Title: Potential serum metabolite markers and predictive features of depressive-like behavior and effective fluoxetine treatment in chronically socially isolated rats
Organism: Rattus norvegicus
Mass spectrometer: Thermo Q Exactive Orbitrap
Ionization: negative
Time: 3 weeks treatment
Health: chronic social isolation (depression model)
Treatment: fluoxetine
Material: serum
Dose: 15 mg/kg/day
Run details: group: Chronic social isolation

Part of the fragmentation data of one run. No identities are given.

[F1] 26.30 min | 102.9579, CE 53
intense (above 30% of base peak): 57.0341, 57.2347, 68.3552, 93.1487

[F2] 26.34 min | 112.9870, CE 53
intense (above 30% of base peak): 68.9956 | moderate (5-30%): 56.7440, 58.4355

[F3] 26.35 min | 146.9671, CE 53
intense (above 30% of base peak): 61.9882 | moderate (5-30%): 89.0251 | faint (below 5%): 77.0151, 122.0520

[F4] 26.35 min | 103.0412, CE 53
intense (above 30% of base peak): 57.0344, 59.0137, 73.0295, 103.0414

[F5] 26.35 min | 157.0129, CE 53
intense (above 30% of base peak): 89.0252 | moderate (5-30%): 57.9750, 58.2882, 63.4355

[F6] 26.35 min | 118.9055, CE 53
intense (above 30% of base peak): 88.8589, 96.3976, 99.4904, 101.6049

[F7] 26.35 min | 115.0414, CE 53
intense (above 30% of base peak): 52.3527, 54.1322, 85.1628, 85.1864, 91.6296, 106.8602

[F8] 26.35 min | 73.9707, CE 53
intense (above 30% of base peak): 58.7288, 61.2143, 63.0962, 67.4626, 73.9706

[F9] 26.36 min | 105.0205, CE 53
intense (above 30% of base peak): 53.2096, 57.1284, 58.0933, 61.1554, 91.9769

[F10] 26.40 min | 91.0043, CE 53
intense (above 30% of base peak): 56.3294, 87.6465

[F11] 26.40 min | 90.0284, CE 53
intense (above 30% of base peak): 90.0285 | moderate (5-30%): 50.2827, 53.6797, 59.2738, 60.4332, 62.3570

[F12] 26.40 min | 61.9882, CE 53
intense (above 30% of base peak): 61.9883

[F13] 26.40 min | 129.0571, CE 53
intense (above 30% of base peak): 72.9724, 84.9436, 85.0176, 94.0104

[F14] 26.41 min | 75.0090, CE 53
intense (above 30% of base peak): 75.0090 | moderate (5-30%): 52.6095

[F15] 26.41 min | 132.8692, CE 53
intense (above 30% of base peak): 132.8687 | moderate (5-30%): 51.2167, 79.1981, 80.4088

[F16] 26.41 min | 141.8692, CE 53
intense (above 30% of base peak): 51.0337, 82.7543, 91.9760, 92.1788, 130.3734, 133.0219, 139.4258

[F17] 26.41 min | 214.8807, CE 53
intense (above 30% of base peak): 56.3665, 61.9884, 64.1363, 67.5224, 69.2406, 92.2297, 99.6507

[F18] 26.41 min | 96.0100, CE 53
intense (above 30% of base peak): 50.0031, 56.0226, 57.8894, 68.0142

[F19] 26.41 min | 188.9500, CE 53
intense (above 30% of base peak): 61.3102, 65.1059, 65.1470, 70.7801, 99.3327, 104.7583, 148.5580, 179.0610

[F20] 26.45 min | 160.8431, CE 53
intense (above 30% of base peak): 160.8432 | moderate (5-30%): 105.0423, 109.3873 | faint (below 5%): 50.4029, 51.0909, 68.6984, 124.3342, 128.2604

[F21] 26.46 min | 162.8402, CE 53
intense (above 30% of base peak): 162.8402 | moderate (5-30%): 158.9478 | faint (below 5%): 57.0158, 59.9188

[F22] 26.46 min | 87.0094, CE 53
intense (above 30% of base peak): 81.7051, 87.0093 | moderate (5-30%): 50.0371, 50.5566, 50.7069, 59.2573, 63.9988, 79.7445

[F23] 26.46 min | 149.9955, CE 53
intense (above 30% of base peak): 79.6142, 80.2024, 96.4299, 106.0062, 149.9964

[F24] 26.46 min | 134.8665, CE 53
intense (above 30% of base peak): 134.8671 | moderate (5-30%): 57.8484, 61.7079, 67.1341, 70.3542, 95.4362

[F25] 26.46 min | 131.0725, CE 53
intense (above 30% of base peak): 55.9235, 85.0665, 100.1101, 127.9713

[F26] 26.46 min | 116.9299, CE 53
intense (above 30% of base peak): 99.9268, 116.9301 | moderate (5-30%): 79.7242, 89.3965

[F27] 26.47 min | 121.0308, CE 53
intense (above 30% of base peak): 121.0308 | moderate (5-30%): 50.1427, 53.4252, 58.0699, 63.4645, 65.7333, 66.9805, 72.1577, 75.3850, 97.5799

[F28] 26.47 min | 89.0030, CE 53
intense (above 30% of base peak): 71.0139, 87.0095

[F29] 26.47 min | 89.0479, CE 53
intense (above 30% of base peak): 71.0140, 87.0094

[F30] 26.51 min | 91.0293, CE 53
intense (above 30% of base peak): 91.0295 | moderate (5-30%): 53.2316, 56.3851, 86.6062

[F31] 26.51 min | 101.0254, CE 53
intense (above 30% of base peak): 55.2568, 59.0140, 81.7651

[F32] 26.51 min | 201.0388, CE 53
intense (above 30% of base peak): 86.5554, 89.0250, 99.0360, 120.5855, 121.1753, 154.9543, 169.4706, 191.3382

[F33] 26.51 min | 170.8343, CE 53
intense (above 30% of base peak): 52.4651, 61.3353, 71.1485, 75.4589, 87.4997, 135.3587

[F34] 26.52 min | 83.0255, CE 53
intense (above 30% of base peak): 50.7734, 59.4802, 63.4992, 66.5496, 67.0252, 83.0257

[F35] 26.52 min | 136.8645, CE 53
intense (above 30% of base peak): 93.0354, 109.0509, 136.8644 | moderate (5-30%): 51.9399

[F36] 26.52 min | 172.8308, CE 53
intense (above 30% of base peak): 80.9883, 125.0127, 154.9489, 172.8306

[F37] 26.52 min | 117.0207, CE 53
intense (above 30% of base peak): 99.9268 | moderate (5-30%): 73.0299, 87.9221

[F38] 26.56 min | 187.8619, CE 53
intense (above 30% of base peak): 61.9882, 141.8694, 159.8795 | moderate (5-30%): 110.8838

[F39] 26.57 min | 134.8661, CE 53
intense (above 30% of base peak): 134.8671 | moderate (5-30%): 50.7716, 57.0747, 66.8283, 69.2563, 84.3550

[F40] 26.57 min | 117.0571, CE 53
intense (above 30% of base peak): 73.0297, 99.9269 | moderate (5-30%): 59.0136

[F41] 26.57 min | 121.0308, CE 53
intense (above 30% of base peak): 61.9882, 86.8696, 86.8750, 94.0309

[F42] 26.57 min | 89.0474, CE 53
intense (above 30% of base peak): 71.0140, 87.0093

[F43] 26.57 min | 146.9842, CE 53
intense (above 30% of base peak): 61.9882 | moderate (5-30%): 89.0250 | faint (below 5%): 51.0057, 53.8997

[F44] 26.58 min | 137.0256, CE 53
intense (above 30% of base peak): 93.0354 | moderate (5-30%): 55.9399, 65.0223

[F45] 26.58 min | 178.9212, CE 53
intense (above 30% of base peak): 57.9755, 73.3836, 85.2790, 86.4381, 89.3936, 91.3343, 97.2016, 102.5043, 108.7145, 139.8611, 160.0642, 165.7139

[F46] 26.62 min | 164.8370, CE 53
intense (above 30% of base peak): 164.8371 | moderate (5-30%): 62.0123, 91.9742, 114.0925

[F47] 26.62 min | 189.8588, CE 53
intense (above 30% of base peak): 61.9882, 143.8664, 161.8771 | moderate (5-30%): 128.9219

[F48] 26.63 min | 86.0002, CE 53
intense (above 30% of base peak): 54.5177, 86.0001 | moderate (5-30%): 67.2976

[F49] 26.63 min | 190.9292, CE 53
intense (above 30% of base peak): 50.9491, 55.6726, 62.7524, 102.9501, 110.6979, 125.1357

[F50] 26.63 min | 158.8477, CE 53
intense (above 30% of base peak): 50.8529, 73.8700, 109.3865, 121.4438, 149.5779, 157.3466

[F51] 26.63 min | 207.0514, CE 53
intense (above 30% of base peak): 54.1423, 76.9329, 79.9027, 82.0675, 146.2352, 181.6481

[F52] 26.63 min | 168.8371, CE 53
intense (above 30% of base peak): 67.1972, 94.7835, 124.4070

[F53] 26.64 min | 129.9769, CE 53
intense (above 30% of base peak): 56.9938, 61.9885, 77.0195, 82.8958, 105.8565

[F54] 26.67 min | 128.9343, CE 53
intense (above 30% of base peak): 67.8795, 98.1224, 104.0536, 110.8669

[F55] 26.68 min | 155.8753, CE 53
intense (above 30% of base peak): 57.9755 | moderate (5-30%): 58.0035, 101.7879, 143.3734

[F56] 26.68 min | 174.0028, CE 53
intense (above 30% of base peak): 61.9882 | moderate (5-30%): 50.9761, 51.5325, 54.2945, 58.7629, 87.7890, 99.5197, 102.6643, 108.7073

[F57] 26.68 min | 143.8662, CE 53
intense (above 30% of base peak): 67.3527, 75.9091

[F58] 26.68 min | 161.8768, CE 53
intense (above 30% of base peak): 77.9254, 86.9432, 143.8665

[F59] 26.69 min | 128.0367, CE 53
intense (above 30% of base peak): 64.9388, 65.0193, 66.9011, 67.0106, 76.9050, 80.9998, 85.0716, 94.8649, 97.9953, 99.0479, 106.8599, 128.0366

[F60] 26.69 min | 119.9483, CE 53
intense (above 30% of base peak): 61.9883 | moderate (5-30%): 54.6542, 62.7147, 83.4449, 89.4943, 111.0920, 112.8234

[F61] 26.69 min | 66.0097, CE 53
intense (above 30% of base peak): 66.0097 | moderate (5-30%): 51.9691, 57.6853, 63.9561 | faint (below 5%): 54.4119

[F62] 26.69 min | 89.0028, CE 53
intense (above 30% of base peak): 71.0139, 87.0093

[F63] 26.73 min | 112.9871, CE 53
intense (above 30% of base peak): 68.9957 | moderate (5-30%): 59.6793, 68.2181, 89.6855, 95.0210, 103.6049, 108.3883, 112.9877

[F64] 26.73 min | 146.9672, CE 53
intense (above 30% of base peak): 61.9883 | faint (below 5%): 59.9000, 71.0777, 73.9602, 89.0252, 113.9593

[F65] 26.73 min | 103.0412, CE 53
intense (above 30% of base peak): 55.1643, 66.8618, 69.0349, 103.0410

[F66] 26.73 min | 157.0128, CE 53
intense (above 30% of base peak): 89.0249 | moderate (5-30%): 72.9807, 74.9906, 90.9044, 125.1251, 151.0737

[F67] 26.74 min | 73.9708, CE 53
intense (above 30% of base peak): 51.0406, 58.4720

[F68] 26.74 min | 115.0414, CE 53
intense (above 30% of base peak): 63.0170, 65.6486, 66.9778, 79.2751, 79.5060, 103.9640, 106.5301

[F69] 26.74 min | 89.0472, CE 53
intense (above 30% of base peak): 71.0139, 87.0094

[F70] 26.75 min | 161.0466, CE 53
intense (above 30% of base peak): 61.9282, 69.9765, 70.0715, 157.8176

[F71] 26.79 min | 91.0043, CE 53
intense (above 30% of base peak): 52.3769, 57.4973, 60.3945, 60.7173

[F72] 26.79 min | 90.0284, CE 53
intense (above 30% of base peak): 90.0284 | moderate (5-30%): 58.8247, 67.7323, 79.0522 | faint (below 5%): 54.6369

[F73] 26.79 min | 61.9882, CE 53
intense (above 30% of base peak): 61.9883

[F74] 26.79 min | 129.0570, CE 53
intense (above 30% of base peak): 60.0798, 102.0835

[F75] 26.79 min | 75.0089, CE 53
intense (above 30% of base peak): 75.0090 | moderate (5-30%): 53.7081, 56.2352, 60.5476, 60.9242, 65.1776

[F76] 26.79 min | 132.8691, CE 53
intense (above 30% of base peak): 132.8693 | moderate (5-30%): 51.2741, 76.6198, 90.9405

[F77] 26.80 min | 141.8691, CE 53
intense (above 30% of base peak): 57.3546, 81.0800, 117.5729

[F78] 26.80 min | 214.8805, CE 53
intense (above 30% of base peak): 61.9883, 65.0174, 109.9976, 122.8956, 145.8134, 186.8994

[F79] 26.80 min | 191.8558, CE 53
intense (above 30% of base peak): 54.1104, 54.5329, 59.5300, 61.9883, 73.3933, 189.1763

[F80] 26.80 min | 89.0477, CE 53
intense (above 30% of base peak): 71.0140, 87.0095

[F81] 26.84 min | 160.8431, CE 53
intense (above 30% of base peak): 160.8433 | faint (below 5%): 50.1846, 50.9535, 51.4159, 60.5645, 84.9574, 86.2064, 96.7749, 142.2520, 145.6988

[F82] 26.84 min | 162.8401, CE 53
intense (above 30% of base peak): 162.8402 | faint (below 5%): 63.9677, 65.9939, 103.0409

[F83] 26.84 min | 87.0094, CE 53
intense (above 30% of base peak): 51.3297, 57.6553, 70.3554, 74.8738, 80.5763, 87.0095

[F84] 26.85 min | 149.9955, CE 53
intense (above 30% of base peak): 74.0364, 95.0319, 106.0056, 125.8297, 149.9958

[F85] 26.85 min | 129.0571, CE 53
intense (above 30% of base peak): 67.2595, 70.2474, 84.8387, 85.0666, 89.3551, 100.7287, 112.3012, 117.8492

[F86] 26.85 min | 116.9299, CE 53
intense (above 30% of base peak): 99.9266, 116.9301 | moderate (5-30%): 73.0304, 91.9749

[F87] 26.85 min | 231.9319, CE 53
intense (above 30% of base peak): 59.8082, 68.0114, 91.5460, 99.9271, 107.8332, 108.5935, 110.2137, 188.3402, 197.5630, 221.6904

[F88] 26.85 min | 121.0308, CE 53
intense (above 30% of base peak): 56.3324, 70.3133, 77.9898, 91.9751, 111.4024, 114.2406, 121.0309 | moderate (5-30%): 51.5617, 62.2786, 72.5192, 87.1752

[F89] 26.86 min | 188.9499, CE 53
intense (above 30% of base peak): 53.8463, 58.8388, 65.4617, 65.6454, 69.0267, 73.1436, 74.0205, 77.1581, 94.4793, 144.7741, 174.3315

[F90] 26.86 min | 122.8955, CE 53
intense (above 30% of base peak): 51.9118, 75.5742, 85.9704, 107.2610

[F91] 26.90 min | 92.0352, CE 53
intense (above 30% of base peak): 92.0352 | moderate (5-30%): 50.7398, 61.6350, 64.1403
